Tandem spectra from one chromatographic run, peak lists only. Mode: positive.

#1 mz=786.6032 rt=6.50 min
mz: [184.052, 599.502, 600.505, 185.055, 786.602, 601.509, 337.263, 263.223, 350.258]
intensity: [100, 26, 11, 7, 6, 3, 3, 2, 2]

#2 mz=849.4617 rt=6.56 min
mz: [849.459, 657.268, 658.272, 184.052, 597.248, 789.443, 659.282, 831.445, 598.248, 599.265, 586.502, 790.439, 832.450, 437.187, 727.444, 772.438, 137.109, 135.091]
intensity: [100, 35, 20, 20, 16, 13, 8, 6, 6, 4, 4, 4, 4, 3, 3, 3, 3, 3]

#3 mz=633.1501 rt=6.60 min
mz: [633.149, 631.443, 286.992, 355.063, 587.302, 631.383, 357.052, 586.293, 361.017, 356.068, 284.997, 631.575, 224.052, 236.081, 239.111, 336.094, 283.031, 285.993]
intensity: [100, 4, 3, 3, 3, 3, 3, 3, 3, 2, 2, 2, 2, 2, 2, 2, 2, 2]

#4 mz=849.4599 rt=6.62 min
mz: [849.459, 184.052, 586.508, 531.200, 575.498, 109.071, 831.442, 657.264, 498.391, 817.425, 532.199, 789.441, 587.512, 357.229, 137.069, 185.055, 576.513, 521.212]
intensity: [100, 74, 37, 35, 20, 19, 18, 16, 14, 14, 12, 11, 11, 11, 10, 10, 10, 9]

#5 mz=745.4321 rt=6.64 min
mz: [329.090, 561.487, 579.290, 742.449, 493.253, 580.294, 243.047, 562.490, 603.535, 494.255, 147.990, 743.454, 330.092, 601.512, 461.200, 462.202, 273.169, 95.056]
intensity: [100, 81, 77, 48, 42, 37, 34, 28, 19, 17, 17, 16, 15, 13, 12, 11, 10, 8]

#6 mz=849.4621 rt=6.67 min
mz: [817.433, 818.438, 625.242, 626.247, 819.440, 757.412, 849.462, 184.052, 569.252, 565.220, 501.223, 361.095, 566.226, 557.253, 409.191, 789.436, 627.246, 820.443]
intensity: [100, 55, 55, 22, 14, 14, 13, 10, 10, 9, 9, 7, 6, 6, 5, 5, 5, 4]

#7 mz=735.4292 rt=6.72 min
mz: [163.985, 597.484, 575.502, 695.464, 120.939, 599.499, 576.505, 598.488, 696.469, 95.055, 184.052, 135.090, 439.216, 735.427, 263.221, 181.999, 137.109, 615.494]
intensity: [100, 84, 67, 47, 36, 28, 24, 23, 13, 8, 8, 7, 7, 6, 6, 5, 5, 5]

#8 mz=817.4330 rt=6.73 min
mz: [184.052, 817.435, 575.502, 185.056, 760.495, 576.506, 815.638, 814.636, 627.252, 501.217, 599.499, 759.429, 567.235, 761.498, 186.055, 118.058, 760.427, 109.072]
intensity: [100, 15, 10, 8, 7, 5, 5, 5, 4, 4, 4, 4, 3, 3, 3, 2, 2, 2]

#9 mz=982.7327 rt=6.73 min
mz: [384.221, 385.225, 982.734, 286.238, 386.227, 801.476]
intensity: [100, 22, 17, 3, 2, 2]

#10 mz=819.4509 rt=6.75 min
mz: [819.448, 184.053, 575.503, 627.255, 759.423, 760.485, 760.426, 817.431, 567.229, 628.258, 576.504, 761.486, 599.259, 185.055, 568.238, 501.187, 600.266, 543.231]
intensity: [100, 33, 26, 24, 21, 17, 13, 11, 10, 10, 8, 8, 6, 4, 4, 4, 4, 4]

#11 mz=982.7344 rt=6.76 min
mz: [384.222, 385.227, 982.733, 801.474, 135.091, 386.228, 203.161, 286.242, 819.450, 802.486, 382.206]
intensity: [100, 22, 16, 6, 4, 4, 4, 3, 3, 3, 3]

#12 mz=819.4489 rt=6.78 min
mz: [817.432, 575.503, 819.447, 184.052, 760.487, 576.503, 501.221, 761.495, 185.055, 627.255, 441.198, 759.431, 625.235, 341.232, 541.362, 601.387, 757.411, 123.029]
intensity: [100, 97, 79, 77, 54, 34, 24, 24, 20, 14, 13, 12, 12, 11, 11, 10, 9, 9]

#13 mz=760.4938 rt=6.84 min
mz: [184.052, 599.504, 760.490, 575.502, 600.507, 576.507, 601.514, 163.986, 263.222, 185.055, 623.499, 337.261, 721.483, 504.239, 95.055, 439.215, 758.574, 577.510]
intensity: [100, 65, 59, 47, 33, 17, 16, 12, 11, 10, 8, 7, 6, 6, 6, 4, 4, 4]

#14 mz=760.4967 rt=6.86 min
mz: [184.052, 599.503, 760.489, 575.502, 600.506, 576.506, 163.986, 601.515, 263.222, 185.055, 623.499, 337.262, 120.939, 439.217, 577.509, 167.957, 109.073, 721.475]
intensity: [100, 58, 58, 52, 29, 23, 18, 15, 11, 11, 9, 8, 7, 7, 6, 6, 5, 5]

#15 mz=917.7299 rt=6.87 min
mz: [917.728, 637.484, 599.501, 319.215, 575.505, 760.485, 638.486, 621.490, 600.510, 761.507, 786.509, 576.504, 597.477, 622.488, 914.582, 81.040, 915.794, 184.052]
intensity: [100, 10, 7, 6, 4, 4, 4, 3, 3, 2, 2, 2, 2, 2, 1, 1, 1, 1]

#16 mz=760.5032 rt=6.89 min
mz: [575.502, 184.052, 599.503, 576.505, 600.506, 601.516, 163.986, 263.224, 337.264, 623.499, 577.508, 185.055, 120.938, 123.091, 721.479, 758.577, 154.987, 95.054]
intensity: [100, 91, 77, 47, 40, 19, 16, 14, 12, 12, 10, 7, 7, 6, 6, 5, 5, 5]

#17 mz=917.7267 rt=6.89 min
mz: [917.727, 637.482, 319.215, 599.506, 600.503, 575.504, 638.481, 760.482, 621.492, 184.051, 761.493, 601.511, 741.442, 915.701, 597.498, 261.208, 786.502, 303.220]
intensity: [100, 9, 8, 5, 5, 4, 3, 3, 2, 2, 2, 2, 2, 2, 1, 1, 1, 1]

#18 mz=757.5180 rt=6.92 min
mz: [575.502, 184.053, 599.503, 576.504, 600.506, 263.222, 337.264, 95.055, 754.441, 601.511, 350.259, 313.263, 577.510, 436.174, 239.222, 123.090, 109.072, 435.172]
intensity: [100, 68, 44, 26, 18, 10, 9, 6, 6, 6, 5, 5, 4, 4, 4, 3, 3, 3]

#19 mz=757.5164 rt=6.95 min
mz: [575.502, 184.053, 599.504, 576.504, 600.505, 263.220, 337.264, 350.259, 313.261, 577.511, 239.220, 95.056, 601.511, 123.091, 245.210, 109.073, 185.053, 597.483]
intensity: [100, 60, 39, 31, 16, 9, 8, 6, 5, 5, 5, 5, 4, 4, 3, 3, 3, 2]

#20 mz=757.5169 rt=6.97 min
mz: [575.502, 184.053, 576.505, 599.503, 600.506, 263.223, 350.259, 337.264, 601.511, 239.220, 313.261, 577.511, 95.055, 109.073, 185.057, 154.987, 123.089, 264.230]
intensity: [100, 46, 29, 27, 12, 10, 5, 5, 5, 4, 4, 4, 4, 3, 2, 2, 2, 2]

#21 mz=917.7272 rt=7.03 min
mz: [917.726, 637.482, 319.211, 599.506, 621.488, 638.489, 745.476, 622.486, 575.496, 804.550, 805.563, 597.482, 761.487, 915.709, 760.481, 639.483, 146.953, 321.224]
intensity: [100, 11, 6, 6, 5, 4, 4, 3, 3, 3, 2, 2, 2, 2, 2, 2, 2, 1]

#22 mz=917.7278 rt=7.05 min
mz: [917.729, 637.480, 319.211, 599.501, 638.492, 621.483, 804.553, 597.483, 639.495, 915.700, 760.480, 761.505, 575.502, 617.504, 146.959, 805.564, 615.503, 622.493]
intensity: [100, 12, 8, 4, 4, 4, 4, 3, 3, 2, 2, 2, 2, 2, 1, 1, 1, 1]

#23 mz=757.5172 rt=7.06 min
mz: [575.502, 184.052, 576.506, 599.504, 600.505, 337.264, 263.222, 239.221, 350.261, 313.261, 95.055, 577.512, 123.089, 601.510, 81.037, 137.108, 109.072, 326.258]
intensity: [100, 32, 27, 25, 10, 6, 6, 5, 5, 5, 4, 4, 3, 3, 3, 2, 2, 2]

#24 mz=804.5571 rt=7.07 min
mz: [146.957, 804.557, 621.485, 745.481, 622.491, 746.486, 599.504, 600.506, 623.492, 86.064, 575.502, 747.491, 717.447, 465.232, 164.969, 601.513, 625.518, 263.222]
intensity: [100, 94, 87, 64, 39, 31, 31, 13, 10, 9, 8, 8, 8, 6, 4, 4, 4, 3]

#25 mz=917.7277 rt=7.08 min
mz: [917.727, 637.477, 319.215, 599.504, 621.490, 804.551, 638.480, 760.493, 622.497, 639.494, 600.508, 184.051, 914.751, 915.726, 805.559, 597.476, 598.487, 746.489]
intensity: [100, 13, 10, 5, 4, 4, 4, 3, 2, 2, 2, 2, 2, 2, 1, 1, 1, 1]

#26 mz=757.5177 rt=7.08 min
mz: [575.502, 184.053, 576.505, 599.502, 600.504, 263.221, 337.264, 313.263, 577.507, 239.220, 350.260, 601.511, 95.055, 123.090, 109.073, 154.986]
intensity: [100, 32, 27, 25, 11, 8, 6, 5, 4, 4, 4, 3, 3, 3, 3, 2]

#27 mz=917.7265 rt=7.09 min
mz: [917.726, 637.481, 319.213, 621.487, 804.555, 638.486, 599.503, 575.501, 915.694, 600.502, 622.487, 597.490, 184.055, 745.477, 639.495, 263.221, 750.550, 598.492]
intensity: [100, 13, 10, 6, 5, 4, 4, 3, 2, 2, 2, 2, 2, 2, 2, 1, 1, 1]

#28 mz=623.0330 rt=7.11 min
mz: [623.031, 540.004, 477.987, 558.016, 455.983, 475.986, 393.964, 331.943, 413.969, 415.963, 289.929, 351.951, 299.292, 329.948, 478.984, 457.980, 621.325, 287.933]
intensity: [100, 75, 25, 22, 20, 19, 17, 11, 11, 8, 6, 6, 5, 5, 5, 5, 4, 4]

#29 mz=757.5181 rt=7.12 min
mz: [575.502, 184.052, 576.505, 599.503, 600.506, 263.221, 337.262, 313.262, 350.259, 239.219, 601.509, 123.089, 577.508, 95.055, 109.072, 81.038, 154.986]
intensity: [100, 34, 28, 27, 12, 8, 6, 5, 5, 5, 4, 4, 4, 3, 3, 3, 3]

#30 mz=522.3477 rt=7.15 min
mz: [519.262, 519.473, 184.054, 86.068, 366.166, 365.151, 153.035, 123.013, 520.328, 337.264, 337.154, 309.116]
intensity: [100, 89, 79, 59, 55, 50, 48, 47, 46, 45, 43, 41]

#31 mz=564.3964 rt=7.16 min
mz: [88.081, 310.296, 282.267, 281.281, 363.165, 71.051, 86.068, 561.397, 561.448, 123.016, 251.107, 299.291, 265.095, 311.284, 562.416, 419.232, 562.376, 375.280]
intensity: [100, 31, 18, 13, 11, 10, 10, 9, 8, 8, 8, 7, 6, 6, 6, 5, 5, 5]

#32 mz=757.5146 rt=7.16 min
mz: [575.502, 599.504, 576.504, 184.052, 600.505, 263.221, 337.265, 239.220, 350.260, 313.261, 95.054, 601.510, 577.509, 109.073, 154.987, 123.091, 245.212, 137.108]
intensity: [100, 29, 26, 26, 13, 7, 6, 6, 6, 5, 4, 3, 3, 3, 2, 2, 2, 2]

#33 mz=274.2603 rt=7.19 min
mz: [274.262, 256.251, 88.044, 70.034, 218.090, 117.042, 212.217, 106.058, 145.075, 178.055, 233.116, 254.229]
intensity: [100, 15, 10, 7, 5, 5, 4, 4, 4, 4, 4, 3]

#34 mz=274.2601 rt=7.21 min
mz: [274.260, 256.252, 230.122, 254.229, 102.060, 106.057, 100.045, 212.212, 203.068, 233.115]
intensity: [100, 15, 7, 6, 6, 6, 5, 4, 4, 4]

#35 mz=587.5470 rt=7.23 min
mz: [587.547, 118.059, 123.012, 193.066, 585.375, 113.033, 124.024, 585.468, 179.053, 558.027, 585.510, 105.041, 125.103, 267.108, 291.177, 319.182, 239.072]
intensity: [100, 2, 2, 2, 2, 2, 2, 2, 1, 1, 1, 1, 1, 1, 1, 1, 1]

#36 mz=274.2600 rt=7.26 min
mz: [274.260, 256.246, 106.056, 254.233, 212.220, 91.022]
intensity: [100, 11, 10, 8, 5, 5]

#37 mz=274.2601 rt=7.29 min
mz: [274.260, 256.250, 106.057, 155.062, 230.231, 117.043, 230.130, 254.231, 191.066, 179.063, 213.092, 203.062, 88.045]
intensity: [100, 30, 22, 7, 7, 7, 6, 6, 5, 5, 5, 5, 4]

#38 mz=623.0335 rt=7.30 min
mz: [623.033, 540.003, 477.988, 558.015, 455.981, 415.966, 282.266, 393.963, 413.968, 475.990, 310.300, 541.005, 331.942, 327.329, 457.978, 353.947, 349.959, 395.968]
intensity: [100, 77, 29, 26, 17, 14, 13, 13, 13, 12, 10, 8, 8, 5, 5, 5, 5, 5]

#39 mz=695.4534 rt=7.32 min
mz: [597.484, 599.504, 575.503, 174.978, 503.235, 377.163, 341.234, 598.490, 600.510, 576.506, 120.939, 367.179, 263.221, 504.244, 493.246, 337.268, 601.512, 378.168]
intensity: [100, 77, 77, 63, 59, 51, 42, 41, 35, 29, 26, 26, 23, 18, 16, 14, 13, 12]

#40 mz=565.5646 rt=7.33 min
mz: [282.266, 310.299, 299.293, 283.270, 311.302, 309.314, 281.282, 327.326, 300.296, 565.561, 328.332, 563.364, 122.067, 88.079, 563.410, 519.324, 105.042, 284.272]
intensity: [100, 87, 30, 26, 18, 18, 16, 14, 8, 8, 4, 3, 3, 3, 3, 3, 3, 2]

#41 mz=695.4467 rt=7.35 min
mz: [597.483, 575.502, 599.500, 598.487, 576.506, 600.504, 120.939, 174.977, 577.506, 435.177, 341.237, 95.055, 601.521, 263.224, 503.238, 377.162, 239.219, 565.568]
intensity: [100, 64, 63, 43, 32, 28, 21, 19, 15, 14, 12, 11, 11, 10, 9, 9, 8, 8]

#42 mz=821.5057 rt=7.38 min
mz: [184.053, 821.498, 575.504, 341.236, 761.482, 493.244, 342.239, 576.512, 760.480, 123.030, 162.932, 819.578, 503.233, 185.056, 504.244, 174.985, 819.439, 577.510]
intensity: [100, 12, 11, 10, 9, 7, 7, 7, 7, 6, 5, 5, 5, 5, 4, 4, 4, 4]

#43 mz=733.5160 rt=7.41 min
mz: [575.502, 576.505, 163.985, 577.508, 597.481, 263.224, 239.220, 109.074, 154.985, 184.053, 695.464, 313.263, 123.089, 95.056, 393.234, 337.263, 731.571, 121.073]
intensity: [100, 49, 13, 9, 8, 7, 6, 6, 6, 6, 6, 5, 4, 4, 4, 3, 3, 3]

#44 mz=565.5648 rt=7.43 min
mz: [282.266, 310.300, 281.280, 311.302, 299.293, 327.326, 309.314, 283.269, 565.564, 300.297, 105.042, 328.327, 88.081, 284.273, 563.380, 312.302, 259.052]
intensity: [100, 85, 23, 23, 23, 22, 20, 19, 8, 5, 4, 4, 4, 3, 3, 3, 3]

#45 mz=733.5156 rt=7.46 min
mz: [575.501, 576.505, 577.511, 263.222, 163.987, 154.988, 239.221, 313.260, 597.480, 81.037, 95.055, 393.230, 637.481, 123.089, 573.487, 638.486, 695.461, 137.106]
intensity: [100, 41, 11, 7, 7, 7, 6, 5, 5, 5, 4, 3, 3, 3, 3, 2, 2, 2]

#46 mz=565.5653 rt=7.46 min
mz: [310.298, 282.264, 299.293, 327.325, 281.281, 311.302, 283.271, 309.315, 565.563, 105.040, 300.296, 328.325, 563.382, 88.081, 563.267, 319.210, 205.099, 118.059]
intensity: [100, 83, 31, 24, 17, 15, 15, 12, 10, 7, 7, 7, 4, 3, 3, 3, 2, 2]

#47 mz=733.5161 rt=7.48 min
mz: [575.502, 576.505, 577.510, 263.224, 637.486, 597.485, 109.073, 239.223, 123.090, 95.055, 163.986, 81.038, 154.986, 731.564, 120.938, 393.226, 135.090, 695.462]
intensity: [100, 46, 10, 8, 6, 6, 6, 5, 5, 5, 4, 3, 3, 3, 3, 3, 3, 2]

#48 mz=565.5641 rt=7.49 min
mz: [282.266, 310.299, 299.291, 283.265, 327.325, 281.280, 311.304, 309.314, 565.571, 259.055, 563.374, 88.078, 300.294, 122.070, 284.273, 312.307, 71.051, 251.108]
intensity: [100, 88, 37, 31, 26, 24, 18, 14, 9, 8, 8, 7, 7, 6, 6, 5, 4, 4]

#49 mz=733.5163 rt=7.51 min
mz: [575.502, 576.506, 577.511, 239.220, 154.987, 263.223, 163.984, 637.483, 95.055, 313.260, 597.487, 109.070, 123.088, 695.466, 120.940, 437.184, 184.053, 638.487]
intensity: [100, 41, 10, 7, 7, 7, 5, 5, 5, 4, 3, 3, 3, 3, 3, 2, 2, 2]

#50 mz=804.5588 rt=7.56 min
mz: [804.558, 621.485, 146.958, 745.483, 622.490, 599.504, 746.484, 717.449, 575.503, 600.509, 132.075, 86.066, 623.499, 765.447, 465.232, 747.488, 718.448, 576.511]
intensity: [100, 94, 76, 73, 45, 34, 34, 15, 13, 13, 13, 11, 8, 8, 7, 7, 6, 5]

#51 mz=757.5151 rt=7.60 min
mz: [575.502, 599.503, 601.519, 184.052, 600.508, 602.520, 263.223, 576.502, 337.261, 154.987, 603.521, 137.106, 123.088, 95.056, 265.238, 339.282, 313.263, 163.126]
intensity: [100, 93, 89, 42, 34, 30, 25, 20, 14, 12, 10, 7, 7, 7, 7, 6, 5, 5]

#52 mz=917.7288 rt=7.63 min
mz: [917.724, 637.482, 319.210, 621.478, 717.450, 638.488, 915.697, 915.750, 599.500, 600.505, 804.561, 88.080, 598.482, 916.208, 597.493, 184.054, 914.813, 643.492]
intensity: [100, 9, 5, 4, 3, 3, 3, 2, 2, 2, 2, 2, 1, 1, 1, 1, 1, 1]

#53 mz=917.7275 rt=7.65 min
mz: [917.729, 637.479, 717.443, 915.729, 319.212, 639.500, 739.435, 621.475, 638.479, 317.193, 804.552, 745.473, 914.751, 88.080, 597.487, 321.227, 601.517, 805.555]
intensity: [100, 10, 6, 5, 5, 5, 5, 5, 4, 4, 4, 3, 3, 3, 3, 3, 3, 2]

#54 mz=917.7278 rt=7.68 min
mz: [917.727, 88.080, 638.480, 915.719, 637.481, 621.483, 317.192, 319.215, 915.671, 804.553, 741.445, 746.486, 599.518, 635.468, 914.759, 805.560, 575.497, 639.494]
intensity: [100, 11, 11, 10, 10, 8, 7, 7, 7, 6, 5, 5, 4, 4, 4, 4, 4, 4]

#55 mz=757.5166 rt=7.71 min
mz: [601.518, 575.502, 599.504, 600.504, 602.523, 184.052, 263.221, 576.506, 245.210, 603.533, 109.073, 337.263, 154.986, 137.110, 755.583, 121.073, 95.056, 107.056]
intensity: [100, 88, 85, 39, 36, 33, 28, 19, 11, 11, 11, 10, 10, 8, 8, 7, 7, 7]

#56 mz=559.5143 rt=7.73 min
mz: [559.515, 557.485, 209.058, 235.113, 181.061, 122.068, 237.093, 557.387, 307.137, 99.015, 221.106, 195.082, 271.117, 165.031, 557.303]
intensity: [100, 12, 4, 4, 3, 3, 3, 3, 2, 2, 2, 2, 2, 2, 2]

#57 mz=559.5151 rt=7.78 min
mz: [559.516, 557.487, 123.016, 557.406, 283.251, 557.296, 176.047, 211.080, 118.061, 133.994, 88.080, 291.142, 501.473, 162.027, 191.005, 363.154, 89.028, 164.991]
intensity: [100, 7, 4, 4, 3, 3, 3, 2, 2, 2, 2, 2, 2, 2, 2, 2, 2, 2]

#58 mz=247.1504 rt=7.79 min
mz: [124.060, 148.063, 125.064, 200.064, 228.216, 107.034, 165.092]
intensity: [100, 11, 8, 6, 6, 5, 5]

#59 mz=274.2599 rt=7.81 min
mz: [274.259, 256.247, 106.059, 191.065, 155.062, 217.087, 230.121, 254.228]
intensity: [100, 11, 7, 6, 4, 3, 3, 3]

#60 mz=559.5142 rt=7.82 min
mz: [559.519, 557.490, 181.065, 501.461, 123.013, 170.067, 179.044, 255.107, 311.134, 197.059, 162.024, 222.097, 177.068, 259.055, 499.272]
intensity: [100, 8, 5, 3, 3, 2, 2, 2, 2, 2, 2, 2, 2, 2, 2]

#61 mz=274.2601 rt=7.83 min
mz: [274.261, 256.250, 254.231, 257.253, 129.043, 88.044, 191.064, 212.218, 117.042, 230.128, 173.071]
intensity: [100, 13, 6, 6, 6, 6, 6, 5, 5, 5, 3]

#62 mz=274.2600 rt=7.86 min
mz: [274.259, 256.247, 70.030, 106.057, 102.063, 257.251, 272.138, 105.041, 88.041, 203.068, 230.231, 272.165, 230.120, 179.063, 204.085]
intensity: [100, 17, 8, 7, 6, 5, 4, 4, 3, 3, 3, 3, 3, 3, 3]

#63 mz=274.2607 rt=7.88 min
mz: [274.260, 88.043, 256.246, 230.120, 106.058, 230.230, 254.237, 191.074, 233.116, 212.216, 102.063, 120.053]
intensity: [100, 18, 16, 6, 5, 5, 4, 4, 4, 4, 4, 3]

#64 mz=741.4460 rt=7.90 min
mz: [741.445, 461.200, 601.518, 463.216, 597.485, 738.511, 739.504, 462.206, 163.987, 599.502, 695.467, 600.501, 142.921, 598.490, 622.023, 463.275, 124.910, 305.239]
intensity: [100, 53, 23, 21, 14, 14, 13, 13, 13, 11, 11, 9, 9, 9, 8, 8, 8, 7]

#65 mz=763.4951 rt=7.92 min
mz: [575.501, 763.496, 174.978, 602.522, 576.502, 503.240, 445.232, 761.479, 760.490, 603.528, 341.234, 504.241, 435.245, 577.512, 351.221, 184.052, 601.511, 493.253]
intensity: [100, 64, 36, 29, 27, 26, 21, 19, 18, 17, 14, 14, 12, 11, 11, 9, 9, 8]

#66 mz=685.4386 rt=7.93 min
mz: [685.437, 575.505, 683.628, 683.558, 622.035, 105.042, 197.055, 227.065, 437.182, 295.142, 310.307, 627.531, 282.265, 401.213, 683.347, 313.129, 683.425, 251.113]
intensity: [100, 11, 10, 10, 8, 6, 5, 4, 4, 4, 4, 4, 4, 4, 4, 4, 4, 4]

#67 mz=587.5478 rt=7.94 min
mz: [587.549, 585.531, 585.416, 181.061, 251.107, 123.009, 381.174, 197.056, 267.104, 341.197, 401.185, 585.242, 584.567, 195.040, 584.350, 297.118, 335.208, 585.329]
intensity: [100, 3, 2, 2, 2, 1, 1, 1, 1, 1, 1, 1, 1, 1, 1, 1, 1, 1]

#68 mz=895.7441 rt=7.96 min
mz: [895.744, 893.731, 321.227, 739.431, 248.844, 575.498, 639.500, 892.719, 717.440, 763.429, 893.652, 319.213, 765.442, 637.484, 760.507, 123.089, 322.232, 615.484]
intensity: [100, 32, 10, 9, 9, 8, 8, 8, 5, 5, 5, 4, 4, 4, 3, 3, 3, 3]

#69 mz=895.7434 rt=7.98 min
mz: [895.742, 893.725, 321.225, 615.495, 639.506, 892.737, 739.426, 741.437, 717.441, 765.449, 764.436, 760.497, 616.508, 319.215, 637.492, 640.513, 613.482, 893.841]
intensity: [100, 29, 10, 7, 6, 5, 5, 4, 4, 3, 3, 3, 3, 3, 3, 2, 2, 2]

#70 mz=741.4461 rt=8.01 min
mz: [741.445, 461.199, 463.275, 163.985, 738.506, 463.219, 597.483, 575.510, 601.522, 462.203, 599.502, 120.938, 576.505, 598.483, 602.525, 437.186, 355.216, 641.506]
intensity: [100, 54, 26, 14, 14, 13, 13, 12, 11, 11, 11, 8, 7, 6, 6, 6, 5, 5]

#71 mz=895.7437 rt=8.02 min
mz: [895.740, 893.730, 321.230, 739.429, 639.499, 892.717, 613.496, 597.483, 765.446, 640.506, 323.240, 637.481, 437.199, 248.840, 638.493, 611.462, 319.211, 615.505]
intensity: [100, 34, 17, 9, 7, 6, 5, 4, 4, 3, 3, 3, 3, 3, 3, 2, 2, 2]

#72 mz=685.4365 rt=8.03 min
mz: [685.437, 575.507, 622.032, 683.561, 683.624, 251.144, 123.016, 683.444, 265.130, 682.396, 562.497, 176.048, 194.061, 237.095, 627.545, 184.867, 369.142, 575.458]
intensity: [100, 11, 10, 8, 7, 6, 5, 4, 4, 4, 4, 4, 4, 4, 4, 4, 4, 4]

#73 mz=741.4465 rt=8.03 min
mz: [741.448, 461.199, 463.276, 462.203, 163.985, 601.521, 575.500, 124.911, 599.498, 463.214, 355.217, 123.014, 120.939, 738.507, 597.494, 622.025, 739.699, 576.499]
intensity: [100, 59, 23, 23, 20, 19, 16, 15, 15, 12, 10, 10, 9, 8, 8, 7, 7, 7]

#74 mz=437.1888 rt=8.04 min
mz: [437.188, 176.046, 435.338, 235.077, 379.175, 435.194, 435.302, 177.075, 162.029, 181.066, 321.116, 137.071, 137.036, 333.112, 351.168, 306.132, 377.157, 161.073]
intensity: [100, 9, 8, 8, 7, 7, 6, 6, 6, 6, 6, 5, 5, 5, 5, 5, 5, 5]

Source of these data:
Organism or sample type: Chroogomphus vinicolor
MS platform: impact HD
Extract: methanol
Material: mushroom fruiting body tissue
Setting: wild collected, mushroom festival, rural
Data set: Mount Pisgah Mushrooms 2019 Samples
